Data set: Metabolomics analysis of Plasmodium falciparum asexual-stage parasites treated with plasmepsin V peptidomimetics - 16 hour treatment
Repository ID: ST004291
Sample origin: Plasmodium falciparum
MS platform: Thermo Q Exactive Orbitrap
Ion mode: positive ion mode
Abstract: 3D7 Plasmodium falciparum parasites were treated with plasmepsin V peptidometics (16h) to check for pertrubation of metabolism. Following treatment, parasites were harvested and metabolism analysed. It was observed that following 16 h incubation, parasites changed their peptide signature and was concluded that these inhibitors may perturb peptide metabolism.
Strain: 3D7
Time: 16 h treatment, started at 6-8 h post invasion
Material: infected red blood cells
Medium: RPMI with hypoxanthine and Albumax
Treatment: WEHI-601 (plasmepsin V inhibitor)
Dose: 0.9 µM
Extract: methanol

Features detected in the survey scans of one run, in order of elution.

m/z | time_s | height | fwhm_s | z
177.055 | 1093 | 3.8e4 | 10 | -
168.989 | 1095 | 6.7e4 | 12 | -
159.117 | 1095 | 4.8e4 | 9 | -
212.129 | 1097 | 3.8e4 | 8 | -
198.943 | 1097 | 3.7e4 | 17 | -
218.984 | 1098 | 7.9e4 | 51 | -
195.065 | 1099 | 4.4e4 | 31 | -
340.717 | 1100 | 4.5e4 | 21 | -
174.886 | 1101 | 5.6e4 | 32 | -
188.115 | 1103 | 2.7e5 | 10 | 2
268.104 | 1103 | 8.6e4 | 272 | -
375.223 | 1103 | 5.8e4 | 15 | 1
194.084 | 1103 | 4.4e4 | 48 | -
148.039 | 1104 | 5.5e4 | 194 | -
227.138 | 1104 | 4.0e4 | 10 | -
227.218 | 1104 | 3.7e4 | 11 | -
340.339 | 1105 | 5.9e4 | 9 | -
392.286 | 1105 | 5.6e4 | 28 | -
299.712 | 1105 | 3.6e4 | 23 | -
231.123 | 1105 | 3.5e4 | 8 | -
97.991 | 1106 | 1.3e5 | 32 | -
276.196 | 1106 | 8.3e4 | 193 | -
351.249 | 1106 | 5.9e4 | 10 | -
308.568 | 1106 | 3.5e4 | 5 | -
158.912 | 1108 | 5.9e4 | 54 | -
183.065 | 1108 | 5.4e4 | 90 | -
226.180 | 1108 | 5.2e4 | 68 | -
340.326 | 1108 | 4.7e4 | 6 | -
302.565 | 1109 | 7.3e4 | 12 | -
130.966 | 1109 | 5.2e4 | 12 | -
165.054 | 1110 | 4.7e4 | 32 | -
272.233 | 1110 | 3.6e4 | 8 | -
310.008 | 1111 | 1.8e5 | 12 | -
292.982 | 1112 | 3.8e4 | 9 | -
340.315 | 1113 | 6.0e4 | 30 | -
314.964 | 1113 | 5.2e4 | 8 | -
212.112 | 1113 | 5.2e4 | 19 | -
212.057 | 1113 | 4.5e4 | 11 | -
330.938 | 1113 | 4.3e4 | 13 | -
227.133 | 1113 | 4.1e4 | 8 | -
